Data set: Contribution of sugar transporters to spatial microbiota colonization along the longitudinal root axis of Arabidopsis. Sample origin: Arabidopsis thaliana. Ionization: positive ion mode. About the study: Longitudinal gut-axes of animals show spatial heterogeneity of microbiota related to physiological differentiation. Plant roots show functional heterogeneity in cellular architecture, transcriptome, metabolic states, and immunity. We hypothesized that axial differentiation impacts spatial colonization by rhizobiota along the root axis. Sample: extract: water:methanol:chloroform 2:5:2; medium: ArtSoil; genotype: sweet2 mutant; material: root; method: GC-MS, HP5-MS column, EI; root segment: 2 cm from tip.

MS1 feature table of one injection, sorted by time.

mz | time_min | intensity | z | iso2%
111.1 | 11.39 | 1.3e4 | 1 | 29
143.0 | 11.39 | 1.0e4 | - | -
139.1 | 11.39 | 9.9e3 | - | -
109.1 | 11.39 | 7.9e3 | - | -
132.0 | 11.39 | 7.4e3 | - | -
215.1 | 11.39 | 5.7e3 | - | -
217.1 | 11.39 | 5.7e3 | 1 | -
95.1 | 11.39 | 3.6e3 | - | -
116.0 | 11.39 | 3.1e3 | - | -
228.1 | 11.39 | 1.9e3 | - | -
121.0 | 11.39 | 1.8e3 | - | -
141.1 | 11.39 | 2.8e3 | - | -
257.1 | 11.39 | 2.0e3 | - | -
100.0 | 11.40 | 4.1e3 | - | -
171.0 | 11.40 | 8.7e3 | 1 | -
199.0 | 11.40 | 2.8e3 | - | -
329.1 | 11.40 | 2.6e3 | 1 | 25
206.0 | 11.41 | 1.7e3 | - | -
66.0 | 11.43 | 1.4e4 | - | -
66.9 | 11.44 | 2.4e3 | - | -
81.0 | 11.45 | 1.9e3 | - | -
247.1 | 11.45 | 3.6e3 | 1 | 20
205.1 | 11.45 | 2.3e3 | - | -
88.0 | 11.45 | 1.7e3 | - | -
107.0 | 11.46 | 7.1e3 | - | -
207.0 | 11.46 | 6.9e3 | 1 | -
191.0 | 11.46 | 3.8e3 | 1 | -
128.0 | 11.46 | 2.8e3 | - | -
235.1 | 11.46 | 1.6e3 | - | -
175.0 | 11.46 | 3.1e3 | - | -
221.1 | 11.46 | 2.7e3 | 1 | -
151.0 | 11.47 | 2.1e3 | - | -
120.0 | 11.47 | 2.0e3 | - | -
243.1 | 11.48 | 2.4e3 | - | -
245.0 | 11.48 | 1.6e3 | - | -
342.1 | 11.51 | 9.8e3 | 1 | 18
211.0 | 11.51 | 2.4e3 | - | -
327.1 | 11.51 | 1.9e3 | 1 | -
232.1 | 11.52 | 1.7e3 | - | -
447.1 | 11.53 | 1.9e3 | 1 | 27
205.1 | 11.53 | 5.6e3 | 1 | -
220.1 | 11.53 | 4.7e3 | - | -
217.1 | 11.53 | 4.5e3 | - | -
293.1 | 11.53 | 3.3e3 | - | -
221.0 | 11.53 | 2.2e3 | - | -
292.1 | 11.54 | 9.3e3 | - | -
83.1 | 11.54 | 4.1e3 | - | -
317.1 | 11.54 | 2.2e3 | - | -
231.1 | 11.55 | 2.9e3 | - | -
191.0 | 11.55 | 4.6e3 | 1 | -
66.9 | 11.56 | 2.5e3 | - | -
218.1 | 11.60 | 8.2e3 | - | -
220.1 | 11.60 | 9.2e3 | - | -
243.1 | 11.60 | 3.5e3 | - | -
324.9 | 11.62 | 1.7e3 | - | -
207.0 | 11.62 | 6.8e3 | - | -
295.1 | 11.62 | 4.8e3 | 1 | 21
341.0 | 11.62 | 3.7e3 | 1 | 30
355.1 | 11.62 | 3.5e3 | 1 | -
208.0 | 11.62 | 1.9e3 | - | -
281.0 | 11.63 | 2.3e3 | - | -
266.9 | 11.63 | 1.7e3 | - | -
219.1 | 11.63 | 4.8e3 | - | -
83.0 | 11.65 | 3.5e3 | - | -
159.1 | 11.66 | 2.6e3 | - | -
215.1 | 11.66 | 2.0e3 | - | -
125.0 | 11.66 | 1.5e3 | - | -
244.0 | 11.68 | 1.6e3 | - | -
217.1 | 11.69 | 9.0e3 | 1 | 14
292.1 | 11.69 | 4.3e3 | - | -
220.0 | 11.69 | 2.6e3 | - | -
205.1 | 11.69 | 2.3e3 | - | -
293.0 | 11.69 | 1.6e3 | - | -
204.0 | 11.70 | 3.2e3 | - | -
383.2 | 11.73 | 4.2e3 | 1 | -
83.1 | 11.73 | 2.9e3 | - | -
169.1 | 11.74 | 1.1e4 | 1 | 7
201.0 | 11.74 | 2.2e3 | - | -
299.0 | 11.75 | 1.7e3 | 1 | 26
288.0 | 11.75 | 1.8e3 | 1 | -
129.0 | 11.76 | 5.8e3 | - | -
257.1 | 11.76 | 3.9e3 | 1 | -
198.0 | 11.76 | 3.9e3 | - | -
155.1 | 11.76 | 2.7e3 | - | -
114.0 | 11.76 | 2.3e3 | - | -
247.0 | 11.76 | 1.9e3 | 1 | 16
202.0 | 11.76 | 1.7e3 | - | -
304.0 | 11.76 | 1.6e3 | - | -
100.0 | 11.76 | 3.9e3 | - | -
156.0 | 11.76 | 3.2e3 | - | -
185.0 | 11.76 | 2.5e3 | - | -
288.1 | 11.76 | 1.7e3 | - | -
70.1 | 11.78 | 6.0e3 | - | -
221.0 | 11.78 | 1.8e3 | - | -
110.0 | 11.79 | 5.8e3 | - | -
224.0 | 11.79 | 3.6e3 | 1 | 11
130.0 | 11.79 | 1.3e4 | - | -
184.0 | 11.79 | 8.5e3 | - | -
104.0 | 11.80 | 3.8e3 | - | -
91.0 | 11.80 | 7.5e3 | - | -
